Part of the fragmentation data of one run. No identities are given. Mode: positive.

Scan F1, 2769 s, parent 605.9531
133.016=8,
177.228=11,
207.780=8,
221.196=14,
229.765=13,
251.758=14,
265.162=11,
273.824=15,
309.354=7,
339.280=9,
353.306=7,
355.122=8,
376.995=13,
383.205=6,
428.175=5,
459.287=5,
472.537=28,
480.858=100,
481.572=36,
562.159=11,
584.273=14,
591.402=6

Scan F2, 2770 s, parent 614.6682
177.167=3,
221.166=2,
265.179=3,
273.875=7,
295.711=9,
317.691=3,
339.268=4,
376.802=4,
383.401=4,
420.913=4,
481.086=41,
482.046=6,
553.209=3,
561.897=3,
562.711=4,
583.891=4,
584.698=4,
596.659=2,
597.722=5,
605.032=12,
606.135=100,
607.108=10

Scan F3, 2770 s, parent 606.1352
133.145=10,
177.186=8,
221.113=12,
251.837=17,
265.196=7,
273.779=18,
283.281=5,
295.932=13,
309.356=6,
339.382=9,
353.242=8,
354.825=12,
383.370=7,
398.970=9,
428.375=5,
462.328=7,
472.292=21,
480.972=100,
481.980=9,
562.104=17,
584.014=13,
591.557=6

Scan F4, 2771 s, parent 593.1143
177.132=12,
207.812=9,
229.738=18,
243.303=6,
251.751=19,
265.115=9,
273.996=11,
295.742=11,
313.375=14,
317.740=6,
319.822=12,
341.870=23,
357.317=14,
363.693=21,
364.361=6,
385.853=15,
407.908=6,
472.323=21,
473.046=8,
481.042=100,
549.180=18,
571.228=17

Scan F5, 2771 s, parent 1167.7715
309.380=50,
353.372=28,
357.271=25,
397.301=54,
441.407=39,
485.308=27,
529.377=100,
573.174=27,
577.483=21,
595.631=38,
661.257=29,
705.431=61,
727.782=24,
793.612=21,
797.529=31,
903.659=25,
929.781=21,
943.481=31,
1035.996=23,
1079.798=35,
1080.668=32,
1123.608=30

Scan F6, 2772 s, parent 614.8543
177.152=5,
221.118=5,
251.733=7,
317.754=5,
354.952=4,
377.076=6,
383.404=5,
398.661=5,
399.666=4,
420.956=7,
472.205=7,
481.144=47,
482.105=5,
562.272=6,
583.890=4,
584.761=5,
597.316=9,
598.318=4,
605.076=25,
605.980=100,
606.705=57,
607.566=4

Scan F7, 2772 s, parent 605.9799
133.167=6,
177.124=11,
199.054=6,
221.258=17,
243.226=7,
265.274=7,
273.787=19,
309.243=5,
318.001=4,
353.152=8,
354.761=10,
376.802=7,
383.423=5,
397.196=4,
398.977=6,
420.962=7,
437.096=4,
445.462=4,
472.492=20,
481.042=100,
562.053=14,
583.838=12

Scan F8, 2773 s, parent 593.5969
177.119=11,
230.206=6,
251.886=26,
265.267=8,
273.860=19,
295.958=10,
309.226=5,
313.363=12,
320.031=13,
342.167=32,
342.923=6,
357.330=12,
358.285=6,
364.038=25,
386.066=13,
408.395=6,
472.822=17,
481.235=100,
482.084=33,
549.784=20,
571.464=14,
572.108=8

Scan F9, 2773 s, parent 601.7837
221.088=3,
265.282=2,
273.859=4,
295.867=4,
313.308=2,
341.999=4,
364.026=6,
385.999=4,
406.231=2,
407.734=4,
472.293=2,
481.076=22,
482.026=4,
548.903=3,
549.632=2,
571.266=4,
583.135=4,
584.286=4,
593.002=100,
593.693=47

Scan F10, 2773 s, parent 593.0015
133.147=16,
177.140=16,
199.120=6,
221.236=12,
251.836=26,
265.156=7,
273.784=12,
309.237=7,
313.321=9,
319.801=8,
341.907=28,
357.267=10,
363.964=17,
385.705=12,
436.870=6,
458.896=6,
472.316=17,
473.093=7,
481.090=100,
481.901=7,
549.170=19,
571.226=16

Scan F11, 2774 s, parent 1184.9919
265.320=5,
309.241=6,
313.363=5,
353.344=6,
357.212=9,
397.363=5,
485.430=6,
529.301=6,
573.404=4,
617.575=4,
661.557=3,
705.420=3,
815.680=3,
943.754=3,
1079.832=4,
1147.663=5,
1149.783=3,
1165.869=3,
1167.063=11,
1167.700=100,
1168.800=59,
1169.823=11

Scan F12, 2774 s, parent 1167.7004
265.154=36,
267.215=23,
309.300=71,
357.182=100,
397.436=69,
441.407=39,
443.395=26,
485.375=27,
621.611=28,
661.389=28,
665.176=33,
705.567=33,
728.087=23,
771.611=25,
943.964=24,
944.822=35,
991.683=31,
1061.469=28,
1079.749=32,
1123.733=45,
1124.762=49,
1148.104=32

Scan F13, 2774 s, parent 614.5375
133.161=5,
221.251=5,
251.900=8,
273.879=10,
317.863=4,
355.013=7,
377.038=8,
383.472=5,
398.729=6,
420.794=5,
472.479=8,
481.060=59,
482.044=5,
561.984=7,
562.749=5,
583.957=6,
584.758=5,
597.242=10,
598.035=5,
605.055=25,
605.946=100,
606.676=41

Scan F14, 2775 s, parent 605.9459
177.183=6,
207.755=6,
221.184=13,
229.776=10,
243.253=5,
265.327=8,
272.815=3,
295.798=8,
309.221=3,
317.890=4,
338.693=3,
353.161=5,
354.718=5,
377.024=9,
397.384=4,
398.750=5,
420.365=4,
472.369=18,
481.033=100,
482.029=4,
562.101=9,
583.946=11

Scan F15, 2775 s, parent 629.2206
177.179=9,
221.021=18,
265.246=7,
309.266=6,
333.853=11,
341.337=13,
353.275=9,
355.841=24,
377.768=15,
385.308=13,
400.031=19,
421.686=5,
443.848=6,
480.983=7,
488.103=5,
494.439=14,
503.005=100,
503.943=6,
531.900=5,
585.260=19,
607.114=23,
620.652=10

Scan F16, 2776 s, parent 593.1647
133.160=14,
177.067=10,
199.097=11,
243.268=7,
251.735=21,
265.294=10,
273.749=15,
313.379=11,
319.778=17,
341.730=28,
342.417=7,
357.257=14,
363.890=20,
386.002=15,
407.753=9,
458.935=8,
472.251=21,
472.968=9,
481.031=100,
482.029=12,
548.971=24,
571.158=18

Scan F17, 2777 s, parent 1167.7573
249.025=29,
309.338=60,
353.351=33,
357.304=62,
397.379=31,
441.138=43,
485.343=35,
486.596=33,
529.218=100,
573.405=33,
617.307=31,
661.381=33,
705.507=38,
749.534=44,
881.550=31,
885.430=45,
943.567=70,
944.671=32,
974.566=28,
1036.920=55,
1079.874=56,
1123.708=55

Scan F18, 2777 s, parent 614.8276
133.127=3,
177.122=3,
221.199=4,
251.790=6,
295.707=5,
317.838=3,
376.742=3,
398.823=3,
406.464=3,
420.946=3,
472.282=3,
481.077=35,
481.970=6,
561.944=4,
562.732=3,
584.156=4,
596.358=3,
597.389=4,
598.209=3,
605.049=12,
606.105=100,
607.175=11

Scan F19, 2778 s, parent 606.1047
133.132=7,
177.194=10,
199.126=6,
221.216=19,
243.263=11,
251.780=18,
265.270=9,
273.751=14,
295.722=15,
353.266=3,
354.663=8,
376.919=10,
383.019=6,
421.016=3,
437.011=5,
472.367=21,
480.993=100,
482.018=4,
561.979=10,
562.867=3,
582.996=3,
583.986=6

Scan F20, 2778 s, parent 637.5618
177.084=7,
229.737=8,
251.788=8,
265.219=4,
273.915=10,
295.877=7,
341.416=5,
356.053=13,
377.975=10,
385.330=7,
399.998=13,
421.814=6,
443.656=4,
494.216=5,
503.107=51,
503.944=8,
585.211=10,
607.301=12,
608.505=4,
620.458=7,
629.027=100,
629.684=52

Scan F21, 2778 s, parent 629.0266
177.108=18,
221.210=18,
251.780=21,
265.141=11,
273.758=16,
309.195=8,
333.935=13,
339.819=5,
355.974=34,
377.976=19,
385.241=13,
399.658=11,
421.848=6,
443.654=7,
458.796=5,
480.952=5,
494.450=16,
503.039=100,
504.117=7,
585.124=21,
607.062=21,
608.530=7

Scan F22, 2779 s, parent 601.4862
133.112=2,
177.223=3,
229.770=4,
251.765=5,
273.988=4,
295.715=5,
313.324=3,
319.978=3,
342.054=6,
357.193=4,
363.978=8,
385.747=5,
407.691=4,
480.914=19,
549.207=8,
571.377=3,
583.259=5,
584.347=5,
585.133=3,
591.212=3,
592.940=100,
593.624=42

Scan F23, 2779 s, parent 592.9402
133.124=8,
207.843=6,
221.099=15,
265.243=7,
295.700=7,
309.163=4,
317.826=4,
319.747=10,
341.795=24,
357.223=8,
363.855=20,
385.857=6,
407.657=7,
436.788=4,
458.793=6,
472.494=18,
480.968=100,
524.582=5,
527.200=6,
549.151=12,
550.066=5,
571.048=14

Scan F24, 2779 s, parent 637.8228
177.151=4,
221.223=5,
229.779=6,
251.757=8,
265.132=4,
295.780=5,
356.002=7,
377.981=9,
385.384=7,
399.764=8,
400.446=7,
421.744=4,
494.258=5,
503.106=42,
504.066=6,
584.931=5,
585.695=7,
606.922=4,
607.659=5,
620.670=7,
628.994=100,
629.686=52

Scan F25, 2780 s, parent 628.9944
133.140=15,
177.178=11,
207.775=9,
221.130=19,
251.729=12,
265.218=22,
333.854=13,
339.784=7,
341.401=10,
353.209=11,
356.009=35,
377.690=20,
385.434=12,
399.829=13,
421.918=8,
481.071=10,
494.529=32,
502.983=100,
576.144=7,
584.868=12,
607.000=20,
608.455=12

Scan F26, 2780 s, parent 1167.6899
265.272=45,
309.269=51,
313.376=62,
353.335=44,
357.294=98,
397.217=69,
469.308=34,
489.070=30,
573.404=54,
617.287=52,
661.497=29,
665.257=51,
709.274=26,
749.428=44,
793.586=26,
837.555=41,
943.651=50,
1036.922=28,
1079.901=96,
1123.637=100,
1147.033=27,
1147.856=46

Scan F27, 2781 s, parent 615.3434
221.230=3,
229.856=4,
231.193=2,
251.799=4,
273.920=4,
376.997=4,
383.069=2,
398.682=3,
406.387=3,
481.118=28,
482.063=4,
552.871=2,
562.199=3,
563.248=2,
579.592=3,
584.310=3,
597.174=5,
598.210=4,
605.445=34,
606.259=100,
607.074=15,
607.716=5

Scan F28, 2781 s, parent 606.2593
177.091=9,
199.237=8,
207.761=7,
221.256=12,
243.306=6,
265.254=7,
273.827=18,
295.745=9,
309.191=6,
353.433=5,
354.778=11,
375.871=3,
376.936=8,
398.732=5,
421.816=3,
459.076=5,
472.287=14,
472.975=8,
481.037=100,
481.939=4,
562.159=13,
584.120=10

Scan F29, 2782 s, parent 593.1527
133.157=10,
177.160=15,
199.204=10,
207.802=13,
221.181=27,
251.806=20,
265.238=11,
309.328=9,
313.306=6,
319.888=21,
342.008=18,
353.378=7,
357.341=13,
363.762=26,
385.825=8,
459.012=11,
472.324=22,
473.121=6,
480.991=100,
481.987=6,
549.252=19,
571.123=16

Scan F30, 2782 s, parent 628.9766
177.117=15,
221.210=16,
243.294=13,
251.789=31,
265.137=12,
295.915=8,
333.712=14,
341.117=16,
353.305=8,
355.932=48,
377.958=28,
399.837=13,
421.953=12,
447.547=7,
494.226=18,
495.012=6,
502.847=100,
508.519=5,
585.079=19,
605.162=5,
606.923=20,
609.652=6

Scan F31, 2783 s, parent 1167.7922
309.100=43,
353.220=64,
357.421=100,
397.189=67,
485.324=52,
529.223=29,
573.515=78,
617.372=55,
661.614=31,
705.453=37,
709.419=45,
749.565=29,
856.459=32,
943.695=57,
944.766=66,
991.579=32,
1080.014=55,
1081.039=38,
1123.804=41,
1124.822=33,
1147.553=48,
1148.605=32

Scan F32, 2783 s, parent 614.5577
177.194=4,
221.110=6,
265.211=3,
273.706=5,
295.731=5,
309.281=3,
376.819=4,
406.458=5,
420.883=6,
472.549=5,
481.045=54,
481.936=5,
561.919=4,
579.755=3,
583.894=5,
584.723=4,
591.484=3,
596.041=3,
597.770=8,
605.028=18,
606.102=100,
607.153=11

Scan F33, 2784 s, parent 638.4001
177.154=4,
221.148=4,
229.802=4,
265.284=3,
273.744=3,
295.836=5,
317.737=3,
356.059=6,
377.914=6,
385.332=4,
399.987=7,
422.055=3,
465.658=2,
503.157=26,
504.106=6,
585.202=5,
606.992=3,
607.832=4,
619.727=2,
620.659=4,
629.029=100,
629.732=62

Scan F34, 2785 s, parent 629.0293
133.161=9,
207.764=9,
221.268=22,
229.764=11,
251.758=12,
309.096=9,
333.703=15,
334.326=6,
341.360=14,
355.796=18,
377.787=21,
385.299=17,
397.332=8,
399.783=8,
458.823=7,
480.766=9,
494.491=26,
503.069=100,
584.946=19,
606.953=14,
607.663=10,
608.509=6

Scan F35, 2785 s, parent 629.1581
177.127=14,
229.736=27,
251.833=19,
265.134=20,
273.816=22,
295.718=7,
309.352=7,
333.833=10,
341.248=27,
353.368=8,
355.947=27,
377.796=11,
385.334=10,
399.753=7,
494.419=19,
502.899=100,
503.525=21,
576.418=9,
585.262=21,
605.448=10,
607.677=14,
608.585=7

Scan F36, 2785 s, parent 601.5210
229.962=3,
251.791=4,
273.804=4,
295.778=3,
341.761=3,
357.219=3,
364.014=5,
386.004=5,
406.307=5,
407.718=3,
481.052=20,
482.053=3,
548.872=3,
549.667=3,
571.252=5,
582.836=3,
583.614=3,
584.685=4,
592.049=13,
593.238=100

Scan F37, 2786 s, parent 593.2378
133.153=13,
177.193=13,
199.182=7,
221.234=19,
243.149=7,
265.180=10,
273.724=19,
295.733=12,
313.323=15,
319.795=12,
342.001=26,
353.429=10,
357.233=12,
363.903=21,
385.808=12,
429.926=6,
450.544=8,
458.976=12,
472.447=19,
481.014=100,
548.974=8,
571.143=12

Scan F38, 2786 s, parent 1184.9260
265.291=6,
309.275=9,
313.299=5,
353.196=8,
357.370=6,
397.238=6,
441.346=5,
485.336=6,
529.202=6,
573.443=4,
617.421=6,
749.455=5,
943.452=4,
1123.681=5,
1124.718=4,
1147.781=6,
1148.773=4,
1165.746=13,
1167.260=25,
1167.864=100,
1168.833=70,
1169.847=10

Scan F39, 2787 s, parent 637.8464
133.175=3,
177.202=4,
221.089=3,
229.795=4,
273.756=5,
295.769=3,
341.360=3,
355.742=3,
356.427=3,
377.804=5,
385.448=4,
399.910=7,
422.140=3,
443.919=3,
502.913=18,
563.233=3,
585.215=5,
607.224=6,
608.382=3,
620.703=5,
629.177=100,
630.133=9

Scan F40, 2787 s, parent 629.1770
177.126=11,
199.253=7,
221.258=31,
251.942=16,
265.142=13,
273.777=23,
295.908=12,
309.224=7,
333.954=21,
341.253=12,
353.295=11,
355.939=40,
377.920=34,
385.307=15,
399.711=13,
422.317=7,
450.121=6,
494.314=21,
502.857=100,
503.490=24,
585.050=29,
607.085=9

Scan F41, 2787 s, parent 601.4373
177.095=3,
221.212=4,
251.749=5,
265.152=3,
274.108=5,
295.836=5,
317.782=4,
341.966=8,
357.302=4,
364.029=10,
385.762=4,
406.378=10,
459.087=5,
481.125=37,
549.202=8,
571.058=5,
582.825=6,
584.382=4,
591.250=6,
592.280=25,
593.026=100,
593.650=49

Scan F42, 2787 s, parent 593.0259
133.105=13,
177.118=17,
199.193=7,
221.126=24,
251.859=23,
265.260=14,
273.694=10,
295.738=7,
309.333=6,
313.363=7,
319.750=19,
341.905=26,
353.106=6,
357.229=14,
385.804=7,
459.014=18,
472.460=17,
481.026=100,
481.950=4,
549.223=15,
570.213=4,
571.176=15

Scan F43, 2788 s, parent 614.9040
221.231=5,
229.830=4,
251.889=6,
273.804=8,
317.886=5,
339.400=5,
398.683=5,
399.722=4,
472.361=6,
480.892=30,
561.807=4,
562.708=5,
579.706=6,
584.547=4,
595.242=4,
596.513=6,
597.729=8,
598.669=4,
604.091=5,
605.051=18,
605.995=100,
606.757=58

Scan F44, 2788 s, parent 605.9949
133.160=6,
199.181=8,
221.155=10,
251.756=8,
265.248=6,
273.715=9,
295.852=8,
353.261=3,
354.854=4,
376.783=8,
383.094=4,
398.687=3,
436.845=5,
472.538=21,
480.980=100,
481.910=8,
561.977=7,
562.757=4,
563.720=3,
584.011=9,
585.059=4,
591.596=7

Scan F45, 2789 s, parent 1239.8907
309.362=22,
341.387=40,
385.328=100,
397.168=36,
441.446=43,
469.396=18,
485.165=29,
529.392=59,
573.524=32,
617.520=70,
649.581=27,
661.569=45,
705.419=61,
737.544=25,
843.750=30,
888.927=19,
987.732=41,
1001.751=25,
1107.957=39,
1133.791=19,
1151.740=52,
1195.885=63

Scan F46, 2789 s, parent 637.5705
177.203=6,
221.202=5,
265.135=5,
273.866=8,
295.855=7,
317.675=5,
333.988=6,
341.220=5,
356.068=10,
378.013=11,
385.251=5,
399.948=11,
422.022=6,
494.695=5,
502.952=30,
503.579=19,
585.191=9,
607.241=10,
620.204=8,
621.243=4,
628.951=100,
629.671=49

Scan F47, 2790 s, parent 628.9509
133.115=6,
221.281=10,
251.846=13,
265.247=19,
295.789=15,
309.073=7,
317.757=7,
333.870=10,
341.252=9,
353.192=10,
355.853=25,
377.925=18,
385.270=26,
399.680=11,
459.077=11,
494.356=12,
502.846=100,
503.487=23,
576.010=7,
585.194=35,
606.839=25,
607.702=8

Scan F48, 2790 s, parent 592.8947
221.176=17,
251.763=21,
265.126=11,
267.222=9,
273.706=19,
295.718=8,
309.149=9,
313.267=14,
317.774=6,
319.859=14,
341.957=26,
357.223=9,
363.928=20,
385.879=16,
419.396=7,
450.461=7,
459.056=19,
472.428=25,
481.013=100,
548.918=19,
549.788=6,
571.193=22

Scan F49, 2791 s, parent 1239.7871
309.356=56,
341.353=33,
353.246=43,
385.468=100,
397.419=66,
441.390=36,
485.497=40,
529.195=25,
574.158=26,
705.506=26,
737.295=28,
781.618=40,
793.678=33,
825.634=47,
914.747=22,
987.624=29,
1001.755=45,
1089.885=26,
1107.917=30,
1151.951=37,
1153.113=34,
1195.941=56

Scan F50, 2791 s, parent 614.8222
133.151=5,
177.172=5,
221.134=5,
251.776=8,
309.353=4,
317.784=5,
339.300=5,
355.038=5,
377.017=8,
399.041=8,
406.329=10,
472.451=8,
481.075=64,
552.872=5,
583.917=5,
584.742=6,
596.427=9,
597.634=12,
598.579=7,
605.050=22,
605.932=100,
606.721=63

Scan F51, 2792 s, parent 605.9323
177.085=11,
207.823=4,
251.736=13,
265.128=7,
295.715=12,
309.222=6,
353.407=8,
354.737=15,
376.009=6,
376.958=13,
383.203=8,
398.225=4,
398.906=9,
471.836=10,
472.530=29,
480.995=100,
551.893=6,
552.901=8,
561.772=9,
583.809=16,
584.681=8,
591.436=5

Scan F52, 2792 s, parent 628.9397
133.173=8,
177.098=11,
199.182=9,
221.228=15,
243.156=8,
251.731=15,
265.167=9,
273.827=12,
295.806=11,
309.220=5,
355.895=25,
377.986=19,
385.294=15,
399.908=11,
494.275=12,
503.005=100,
504.150=5,
508.493=5,
563.350=6,
585.174=17,
607.040=21,
608.447=6

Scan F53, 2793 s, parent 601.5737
133.162=2,
177.207=3,
221.243=3,
273.882=5,
295.835=4,
313.387=3,
341.888=5,
357.215=3,
363.959=6,
385.947=5,
406.422=7,
407.716=4,
459.063=3,
481.089=25,
482.081=3,
549.226=5,
571.196=5,
582.995=5,
584.188=6,
591.181=8,
592.437=29,
593.298=100

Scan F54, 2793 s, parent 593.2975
133.076=18,
221.139=33,
229.831=30,
243.204=10,
267.304=12,
309.367=14,
313.283=15,
319.807=14,
341.118=13,
341.776=25,
342.419=9,
357.269=20,
363.770=28,
385.761=13,
458.831=13,
472.429=34,
480.844=100,
481.494=36,
548.917=28,
549.582=12,
570.914=8,
571.753=9

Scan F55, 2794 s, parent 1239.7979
341.378=47,
353.177=80,
385.308=91,
397.245=38,
441.493=58,
485.270=63,
529.241=32,
573.450=28,
605.193=56,
617.514=74,
667.524=54,
705.342=37,
749.441=60,
793.338=33,
837.706=42,
957.768=38,
975.874=28,
987.627=71,
1063.534=37,
1107.661=48,
1151.625=100,
1153.022=33

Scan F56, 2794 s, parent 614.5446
177.116=5,
221.156=5,
229.853=7,
273.723=8,
295.763=7,
339.357=6,
398.740=7,
406.251=8,
420.985=4,
427.914=5,
472.568=4,
480.839=34,
481.464=20,
579.583=8,
584.274=4,
594.899=4,
596.396=6,
597.366=7,
598.194=5,
604.453=5,
605.865=100,
606.714=39

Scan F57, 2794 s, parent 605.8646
133.074=7,
199.212=6,
221.169=6,
229.784=10,
243.207=4,
251.776=14,
273.729=8,
309.332=6,
353.064=3,
355.103=9,
376.794=9,
397.161=3,
398.994=8,
441.249=4,
458.876=3,
472.480=19,
481.047=100,
561.883=8,
562.589=3,
584.131=6,
591.477=4,
596.829=5

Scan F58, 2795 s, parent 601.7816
229.748=3,
251.801=4,
265.239=2,
295.900=3,
341.697=3,
357.302=3,
363.923=4,
385.782=4,
406.347=8,
481.096=19,
482.005=4,
540.053=2,
548.909=3,
549.869=3,
571.064=3,
582.953=4,
583.784=3,
584.774=3,
591.252=8,
592.395=21,
593.221=100,
594.146=10

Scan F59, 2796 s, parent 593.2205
177.155=14,
199.206=8,
207.831=7,
221.125=20,
243.171=11,
265.299=13,
295.779=11,
309.303=8,
317.741=9,
319.778=15,
341.806=24,
353.234=12,
363.824=26,
385.898=12,
397.379=6,
458.895=12,
472.504=20,
480.951=100,
549.070=16,
564.431=6,
570.898=10,
582.574=9

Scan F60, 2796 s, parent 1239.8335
309.228=35,
341.361=49,
353.125=44,
355.286=40,
385.345=100,
397.435=82,
441.383=65,
529.540=27,
573.468=68,
605.232=52,
617.459=44,
661.307=48,
693.459=42,
705.559=35,
793.351=36,
825.510=32,
887.570=41,
987.629=71,
1063.932=29,
1152.084=33,
1153.103=35,
1196.081=37

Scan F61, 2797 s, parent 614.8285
133.131=4,
221.199=5,
273.792=6,
317.791=4,
377.017=5,
399.003=5,
406.453=7,
420.747=4,
480.883=32,
481.575=16,
553.107=3,
562.239=3,
567.062=3,
579.578=5,
584.186=4,
596.388=5,
597.658=11,
598.630=4,
604.134=5,
605.811=100,
606.739=66,
612.428=4

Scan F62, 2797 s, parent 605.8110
133.151=12,
155.164=6,
221.257=24,
229.774=14,
251.736=14,
265.216=17,
273.858=19,
295.756=6,
309.203=5,
354.813=9,
377.428=4,
383.380=8,
398.881=6,
421.136=6,
472.530=19,
481.065=100,
520.553=5,
562.019=10,
562.629=5,
564.113=5,
583.908=16,
596.902=6

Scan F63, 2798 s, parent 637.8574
177.218=4,
221.132=4,
265.237=3,
273.975=7,
295.723=6,
317.674=3,
333.938=3,
341.374=5,
355.859=5,
378.070=11,
385.264=6,
400.076=10,
422.011=6,
494.673=3,
503.068=34,
504.100=4,
585.247=10,
607.181=9,
608.422=4,
620.532=6,
629.041=100,
629.707=51

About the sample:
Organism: Natrarchaeobius haloalkaliphilus
MS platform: LTQ XL
Study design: Intact polar lipids of halo(alkali)philic archaea from hypersaline lakes were profiled, one run per strain. The design is a survey of lipid composition across species, with no experimental treatment.
Material: archaeal biomass lipid extract
Setting: hypersaline lake isolate
Study: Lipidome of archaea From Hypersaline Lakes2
